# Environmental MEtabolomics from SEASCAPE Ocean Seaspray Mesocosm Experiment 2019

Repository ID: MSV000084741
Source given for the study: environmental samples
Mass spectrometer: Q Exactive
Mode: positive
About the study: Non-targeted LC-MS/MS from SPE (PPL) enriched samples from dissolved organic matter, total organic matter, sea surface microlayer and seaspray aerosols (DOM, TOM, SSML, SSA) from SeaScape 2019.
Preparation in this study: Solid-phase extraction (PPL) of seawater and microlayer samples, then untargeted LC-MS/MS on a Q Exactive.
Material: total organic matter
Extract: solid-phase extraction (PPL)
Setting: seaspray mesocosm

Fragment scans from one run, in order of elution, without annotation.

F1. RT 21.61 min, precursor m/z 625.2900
422.2504 (3)
423.2531 (3)
424.2587 (3)
461.2246 (6)
473.2475 (2)
477.2304 (3)
487.2429 (6)
501.2318 (5)
505.2558 (6)
515.2487 (3)
517.2687 (2)
519.2788 (3)
531.2775 (3)
533.2629 (3)
536.2871 (2)
537.2791 (9)
545.2707 (10)
546.2595 (15)
547.1929 (8)
547.2608 (100)
564.2835 (3)
565.2922 (3)
566.2967 (5)
575.1812 (3)
575.2733 (26)
579.3039 (3)
593.2846 (4)
607.3018 (8)
625.2989 (5)

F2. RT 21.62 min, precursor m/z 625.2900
422.2506 (2)
423.2521 (3)
460.2332 (2)
461.2346 (6)
477.2333 (2)
479.2466 (2)
487.2399 (5)
501.2327 (3)
505.2612 (4)
515.2354 (5)
516.2577 (2)
519.2829 (4)
533.2614 (2)
537.2770 (8)
545.2553 (6)
546.2747 (14)
547.1940 (10)
547.2783 (100)
565.2880 (2)
566.2993 (3)
574.2733 (3)
575.1855 (4)
575.2758 (27)
593.2853 (2)
607.3061 (8)

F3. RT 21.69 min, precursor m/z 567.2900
52.9636 (2)
66.0537 (2)
69.0390 (2)
134.8934 (2)
216.7653 (2)
312.9744 (2)
322.2348 (2)
357.1177 (2)
362.7702 (2)
391.7093 (2)
414.9624 (2)
479.2793 (5)
480.2543 (3)
491.2830 (4)
507.2771 (5)
517.2615 (8)
535.2753 (4)
538.2449 (8)
539.2922 (12)
549.2743 (22)
552.2761 (6)
567.2860 (100)

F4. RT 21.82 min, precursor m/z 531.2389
429.2085 (3)
430.2242 (6)
443.2236 (10)
444.2303 (15)
445.2358 (4)
457.2472 (5)
458.1676 (5)
458.1946 (6)
458.2467 (100)
459.1725 (3)
459.2000 (3)
459.2521 (60)
460.2586 (13)
485.2333 (8)
486.2390 (5)
487.2487 (10)
488.2695 (3)
489.2281 (3)
502.2135 (3)
503.2457 (18)
504.2497 (8)
513.2286 (7)
516.2310 (7)
517.2361 (4)

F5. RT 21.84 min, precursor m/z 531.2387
429.2071 (1)
430.2152 (1)
443.2235 (1)
444.2306 (2)
445.2351 (1)
457.2475 (1)
458.2469 (16)
459.2522 (10)
460.2577 (2)
485.2341 (1)
486.2383 (1)
487.2487 (2)
488.2250 (1)
502.1902 (1)
503.2466 (3)
504.2486 (1)
513.2297 (1)
516.2165 (1)
517.2222 (1)
531.2390 (100)

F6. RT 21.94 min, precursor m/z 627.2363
459.2176 (13)
460.2202 (4)
481.1780 (5)
493.1779 (5)
494.1855 (11)
495.1929 (10)
496.1979 (3)
503.2468 (4)
507.1944 (3)
509.1945 (4)
521.2122 (4)
531.2549 (5)
532.2608 (3)
539.2015 (9)
540.2043 (3)
567.1055 (5)
567.1464 (11)
567.2347 (100)
568.1484 (4)
568.2386 (38)
569.2342 (5)
591.2823 (3)
592.2866 (3)
599.2448 (3)

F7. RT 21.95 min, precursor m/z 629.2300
64.9337 (3)
73.8846 (3)
169.1276 (3)
178.0577 (3)
184.1781 (3)
255.9772 (3)
257.2339 (3)
264.0902 (3)
289.6908 (3)
343.1138 (3)
402.3971 (4)
431.1806 (3)
442.8416 (3)
459.2287 (10)
460.2352 (3)
483.1907 (5)
495.1909 (7)
496.2010 (10)
497.2086 (8)
509.2108 (9)
510.2143 (21)
541.1998 (6)
563.2773 (3)
568.2368 (10)
569.1456 (13)
569.2361 (100)
582.2410 (3)
619.1351 (3)

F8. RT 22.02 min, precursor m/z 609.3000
461.2268 (5)
462.2331 (9)
463.2396 (8)
495.1545 (9)
547.2724 (6)
548.2740 (15)
549.1711 (5)
549.2087 (9)
549.2764 (100)
577.2902 (3)
581.3195 (3)

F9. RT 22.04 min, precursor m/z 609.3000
51.9076 (2)
68.9302 (2)
73.9317 (2)
157.8582 (2)
442.7645 (2)
459.2166 (11)
461.2373 (2)
463.2495 (5)
493.1037 (10)
494.1596 (18)
495.0976 (9)
495.1555 (100)
506.1245 (2)
507.1324 (9)
522.1436 (17)
528.7217 (2)
531.2430 (8)
536.1642 (4)
547.2898 (5)
548.2917 (10)
549.2067 (6)
549.2944 (54)
581.2148 (4)
605.3264 (2)

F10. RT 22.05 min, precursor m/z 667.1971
144.1023 (4)
236.1494 (17)
283.2645 (4)
311.2968 (3)
432.3323 (4)
444.3411 (3)
446.3554 (4)
458.3573 (2)
460.3727 (4)
472.3770 (3)
492.1140 (2)
494.1533 (14)
495.1568 (4)
520.0690 (9)
520.1317 (100)
521.0726 (5)
521.1352 (54)
522.1329 (10)
534.1609 (2)
552.1763 (5)
553.1738 (2)
562.1605 (2)
592.1734 (5)
593.1789 (2)
608.2064 (8)

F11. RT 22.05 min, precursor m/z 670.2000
66.0418 (3)
70.9292 (3)
70.9918 (3)
114.1057 (3)
138.1521 (3)
144.1022 (4)
155.1767 (4)
173.9852 (3)
236.1495 (17)
237.1524 (7)
246.9407 (4)
264.2692 (11)
286.0937 (4)
387.3375 (3)
433.3477 (6)
494.1092 (6)
495.1158 (6)
496.1513 (100)
522.1447 (17)
523.1340 (93)
524.1588 (7)
536.1616 (5)
557.1567 (3)
582.2021 (6)
591.7717 (4)
610.2047 (50)

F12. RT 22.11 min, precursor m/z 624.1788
119.8783 (2)
226.7652 (2)
337.2405 (3)
379.1917 (4)
394.4663 (2)
453.1127 (29)
467.1293 (7)
481.1458 (9)
482.0961 (2)
482.1526 (30)
494.1628 (5)
509.1376 (11)
520.1790 (3)
523.1729 (3)
546.2734 (3)
549.1489 (4)
564.0878 (10)
564.1578 (100)
596.1091 (7)
596.2037 (68)

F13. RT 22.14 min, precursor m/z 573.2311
198.9645 (12)
210.9642 (2)
228.9750 (3)
270.9859 (100)
288.9964 (6)
345.0229 (15)

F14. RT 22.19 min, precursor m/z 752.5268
86.0975 (8)
124.9999 (8)
184.0732 (100)
185.0768 (8)
576.4957 (73)
577.4992 (26)
618.5098 (3)
752.5295 (8)

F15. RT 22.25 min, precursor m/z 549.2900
433.1989 (2)
434.2027 (1)
434.2454 (2)
435.2544 (13)
436.2573 (5)
437.2606 (1)
447.2169 (7)
448.2170 (2)
448.2642 (1)
461.2327 (4)
462.2371 (3)
463.2427 (1)
489.2650 (1)
506.2683 (1)
517.2594 (3)
518.2629 (1)
520.2466 (5)
521.2935 (22)
522.2961 (9)
523.2987 (1)
534.2613 (1)
549.2862 (100)

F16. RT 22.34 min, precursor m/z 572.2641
51.9108 (8)
63.0891 (9)
79.0662 (8)
125.8725 (9)
135.9988 (10)
148.0729 (8)
158.0965 (34)
198.9632 (15)
259.0831 (9)
270.9855 (100)
335.7871 (10)
345.0264 (17)
371.1481 (58)
371.1861 (8)
381.1388 (11)
399.1446 (60)
486.2958 (8)
554.2555 (37)

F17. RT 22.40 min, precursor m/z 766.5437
60.0729 (2)
62.9427 (2)
71.9974 (3)
74.0921 (2)
74.9452 (2)
144.1013 (3)
184.0730 (8)
236.1485 (13)
267.9437 (4)
283.2641 (5)
336.0291 (2)
482.3892 (3)
500.4043 (8)
501.4080 (7)
590.4380 (10)
590.5120 (100)
591.5344 (9)
632.5379 (4)
669.9506 (3)

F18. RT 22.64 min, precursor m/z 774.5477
113.0205 (4)
184.0740 (2)
185.0420 (9)
201.0364 (5)
203.0518 (5)
299.2346 (3)
316.1404 (3)
328.2624 (2)
346.2190 (4)
346.2715 (100)
347.2749 (20)
348.2827 (2)
416.3122 (5)
461.2978 (3)
494.3084 (17)
495.3123 (4)
504.3052 (2)
522.3193 (3)
578.3843 (3)
594.5092 (2)
612.5239 (3)

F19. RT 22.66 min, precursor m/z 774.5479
113.0206 (5)
144.0031 (3)
185.0422 (7)
201.0361 (5)
203.0536 (4)
299.2361 (3)
316.1418 (3)
328.2636 (2)
346.2714 (100)
347.2744 (19)
416.3112 (5)
468.3391 (2)
494.3082 (16)
495.3223 (3)
504.3070 (2)
522.3196 (4)
578.3863 (4)
612.5223 (3)

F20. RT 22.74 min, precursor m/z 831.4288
68.0937 (4)
100.9448 (4)
138.8701 (4)
144.0165 (4)
156.0263 (4)
167.9270 (4)
223.8252 (4)
225.0529 (4)
270.9857 (72)
273.1799 (32)
286.9849 (4)
288.9982 (8)
309.2257 (4)
321.1794 (34)
329.0277 (89)
329.0618 (4)
347.0388 (4)
453.2905 (4)
464.4205 (4)
522.6100 (4)
554.3349 (4)
555.2393 (100)
602.4224 (4)
603.2446 (59)
803.1520 (6)

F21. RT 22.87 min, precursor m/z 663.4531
128.0347 (4)
327.0771 (4)
334.2351 (3)
335.2383 (3)
383.1409 (27)
421.2680 (6)
422.2704 (9)
439.2032 (73)
495.2659 (100)
496.2709 (3)
551.3254 (7)
575.4486 (7)
576.4526 (3)

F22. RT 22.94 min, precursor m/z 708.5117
144.1010 (5)
227.2005 (15)
236.1491 (38)
262.2532 (3)
383.1423 (7)
439.2026 (35)
446.3524 (2)
454.3516 (6)
472.3633 (21)
474.3880 (2)
495.1747 (4)
495.2049 (6)
495.2655 (100)
551.3441 (20)
607.4036 (3)

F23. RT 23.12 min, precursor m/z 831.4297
63.9771 (2)
184.0732 (6)
198.9638 (6)
210.8133 (2)
228.9750 (2)
249.0042 (2)
269.0989 (2)
270.9860 (70)
273.1797 (27)
286.9818 (4)
288.9968 (12)
303.1247 (2)
321.1800 (34)
322.1944 (2)
323.0435 (4)
329.0277 (84)
453.2886 (3)
501.2921 (7)
517.6687 (2)
555.1518 (9)
555.2379 (100)
603.1462 (8)
603.2433 (63)

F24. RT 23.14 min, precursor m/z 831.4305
60.0207 (3)
61.9293 (3)
80.0937 (4)
84.8819 (4)
143.0726 (4)
180.9609 (4)
184.0177 (4)
270.9862 (75)
273.1801 (28)
273.9749 (4)
288.9988 (10)
321.1805 (30)
323.0460 (4)
329.0284 (78)
332.9960 (4)
425.1544 (5)
429.8769 (4)
453.2945 (7)
555.1544 (11)
555.2400 (100)
603.2454 (62)
657.5050 (4)
710.4675 (4)
802.7999 (4)

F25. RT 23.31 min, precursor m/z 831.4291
82.0268 (3)
85.9208 (3)
105.8574 (2)
125.0009 (4)
133.8327 (2)
184.0730 (9)
188.0532 (2)
188.9033 (2)
198.9660 (5)
230.9947 (2)
260.7156 (2)
270.9859 (65)
273.1806 (23)
286.9826 (4)
288.9970 (12)
321.1799 (32)
323.0437 (3)
329.0275 (71)
335.1531 (2)
388.8227 (2)
453.2931 (5)
501.2932 (4)
555.1554 (13)
555.2402 (100)
556.2448 (3)
603.1458 (11)
603.2455 (64)
614.1463 (2)
623.8408 (2)
678.5552 (2)
791.9589 (2)

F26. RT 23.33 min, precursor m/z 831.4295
56.0230 (3)
90.9739 (3)
97.8666 (3)
149.0212 (3)
184.0737 (17)
198.9638 (3)
206.1379 (2)
228.9740 (3)
230.2432 (3)
268.2186 (2)
270.2475 (3)
270.9860 (56)
273.1806 (21)
275.7052 (3)
280.2957 (3)
286.9815 (6)
288.9951 (10)
321.1799 (30)
329.0277 (74)
342.0066 (3)
361.3890 (3)
380.7546 (3)
449.7396 (3)
501.2913 (4)
506.8405 (3)
531.9109 (3)
555.1514 (10)
555.2379 (100)
603.1467 (7)
603.2430 (64)
778.8984 (3)
779.0169 (3)

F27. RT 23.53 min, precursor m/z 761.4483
64.8946 (5)
68.0787 (5)
118.8558 (7)
125.0005 (9)
144.8403 (9)
149.0209 (18)
184.0728 (36)
191.8626 (6)
230.9940 (14)
236.1486 (39)
249.0045 (12)
264.7546 (5)
267.0025 (9)
285.2423 (60)
288.9838 (5)
305.2175 (7)
307.2255 (11)
323.0340 (6)
325.2345 (100)
329.1858 (5)
330.1383 (5)
341.0472 (13)
343.2361 (12)
439.4532 (5)
502.4182 (7)
535.4489 (77)
563.8663 (6)
610.0655 (6)
679.6396 (6)
742.3043 (6)

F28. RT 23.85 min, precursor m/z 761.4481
66.9486 (4)
83.0987 (5)
86.0966 (6)
88.9772 (4)
109.1014 (5)
111.9670 (5)
138.1771 (5)
140.1669 (5)
149.0211 (9)
184.0736 (34)
194.1765 (5)
230.9947 (15)
236.1495 (12)
249.0040 (14)
262.7483 (5)
267.0035 (9)
285.2422 (49)
305.2183 (9)
325.2353 (100)
341.0420 (7)
343.2358 (14)
360.4310 (5)
442.9915 (6)
535.4334 (62)
542.0504 (5)
622.2664 (6)

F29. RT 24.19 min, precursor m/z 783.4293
73.9886 (2)
87.9730 (2)
159.1315 (2)
184.0716 (2)
198.9630 (2)
230.9941 (4)
232.0785 (3)
270.9860 (37)
273.1797 (23)
288.9961 (8)
323.0428 (3)
329.0275 (35)
432.2090 (2)
439.3021 (2)
453.1109 (2)
453.2932 (4)
471.3079 (2)
472.9784 (2)
555.1522 (9)
555.2375 (100)
574.8171 (2)
749.0367 (2)

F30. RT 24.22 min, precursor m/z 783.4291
54.9754 (2)
68.0910 (2)
74.0135 (2)
175.9485 (2)
220.2613 (2)
228.9749 (2)
270.9860 (27)
273.1796 (18)
286.9796 (2)
288.9974 (7)
329.0278 (36)
386.0875 (2)
391.7496 (2)
453.2893 (6)
475.9168 (2)
489.4525 (2)
555.2374 (100)
620.3887 (2)

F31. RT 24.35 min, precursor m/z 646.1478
89.1080 (4)
93.1041 (4)
127.8805 (4)
187.0077 (4)
190.2183 (4)
285.9166 (4)
324.9581 (4)
357.0683 (6)
366.0863 (8)
382.0607 (5)
393.0908 (31)
421.0847 (100)
439.0958 (37)
483.0839 (64)
497.1503 (7)
511.0362 (6)
512.1652 (20)
527.1257 (7)
538.1433 (27)
540.1226 (26)
542.1525 (18)
554.1495 (5)
556.1716 (10)
566.1583 (7)
568.1355 (13)
582.1448 (4)

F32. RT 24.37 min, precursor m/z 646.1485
58.9505 (5)
67.0697 (4)
70.0536 (5)
74.0384 (5)
98.0044 (5)
108.1315 (4)
116.1224 (5)
123.9774 (6)
140.9720 (5)
180.1624 (5)
278.7365 (5)
291.2817 (6)
299.9933 (5)
318.8582 (5)
393.0888 (28)
421.0847 (100)
439.0946 (42)
483.0838 (65)
492.0612 (5)
497.1526 (10)
512.1764 (15)
538.1424 (27)
540.1357 (18)
542.1520 (17)
554.1481 (6)
556.1701 (12)
568.1345 (16)
582.1468 (10)

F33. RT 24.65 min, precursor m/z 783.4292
184.0733 (3)
270.9857 (32)
273.1798 (22)
288.9960 (7)
329.0276 (34)
453.2844 (4)
555.1138 (5)
555.1508 (8)
555.2205 (100)
556.2239 (14)

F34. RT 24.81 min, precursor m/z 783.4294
198.9637 (3)
230.9936 (3)
270.9859 (38)
271.9884 (3)
273.1802 (25)
274.1835 (4)
288.9962 (7)
329.0277 (36)
330.0307 (4)
453.2815 (4)
555.2209 (100)
556.2242 (30)
557.2220 (7)
783.4319 (6)

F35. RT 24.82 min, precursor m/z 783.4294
198.9639 (3)
230.9937 (2)
270.9861 (38)
271.9896 (3)
273.1803 (25)
274.1831 (4)
288.9966 (7)
329.0278 (35)
330.0311 (4)
453.2812 (4)
555.2210 (100)
556.2241 (29)
557.2230 (4)
783.4286 (7)

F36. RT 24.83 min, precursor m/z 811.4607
61.9606 (2)
146.9817 (2)
176.9916 (3)
198.9746 (52)
210.9646 (3)
216.9846 (5)
228.9760 (2)
230.9938 (5)
249.0044 (3)
270.9858 (76)
271.9904 (3)
273.1797 (21)
286.9862 (4)
288.9960 (15)
299.1972 (3)
301.2117 (24)
302.2164 (2)
323.0427 (3)
329.0274 (78)
330.0322 (5)
345.0242 (2)
347.1955 (6)
417.2386 (2)
453.2912 (3)
481.3253 (5)
555.1144 (5)
555.1517 (9)
555.2381 (100)
556.2412 (17)
583.1807 (9)
583.2714 (83)
584.2756 (14)

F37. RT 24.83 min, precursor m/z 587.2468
59.8899 (3)
61.0363 (2)
70.8796 (3)
161.9707 (2)
164.9209 (5)
198.9641 (16)
207.9261 (2)
228.9765 (6)
236.7532 (3)
259.9837 (3)
270.9857 (100)
279.9301 (3)
282.0441 (3)
287.1976 (5)
288.9957 (28)
345.0223 (39)
348.8824 (3)
419.2753 (3)
422.0391 (3)
432.4815 (3)
467.6634 (3)
539.0521 (2)
579.7625 (3)

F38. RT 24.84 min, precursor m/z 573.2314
51.9939 (1)
75.8856 (1)
86.1180 (1)
87.0833 (1)
114.0850 (1)
116.0017 (1)
191.8347 (1)
191.8538 (1)
198.9651 (4)
202.1180 (1)
219.1457 (1)
270.9858 (33)
288.9967 (2)
299.8368 (1)
315.0661 (1)
345.0219 (6)
415.3731 (1)
527.1268 (2)
573.2308 (100)

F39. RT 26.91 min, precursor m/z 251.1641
57.0697 (7)
69.0331 (7)
78.8748 (6)
83.0028 (7)
95.0854 (7)
121.1014 (7)
139.0391 (10)
145.1014 (6)
149.0240 (7)
149.0963 (10)
155.0573 (7)
167.0701 (6)
167.0854 (13)
177.0910 (12)
187.1118 (15)
191.1058 (27)
191.1414 (13)
195.0799 (10)
195.1016 (100)
205.1044 (7)
205.1219 (18)
205.1590 (7)
206.1006 (11)
209.1173 (10)
219.0995 (8)
219.1378 (12)
223.0734 (13)
223.1134 (8)
233.1178 (17)
233.1534 (21)
246.7612 (6)
251.1622 (68)
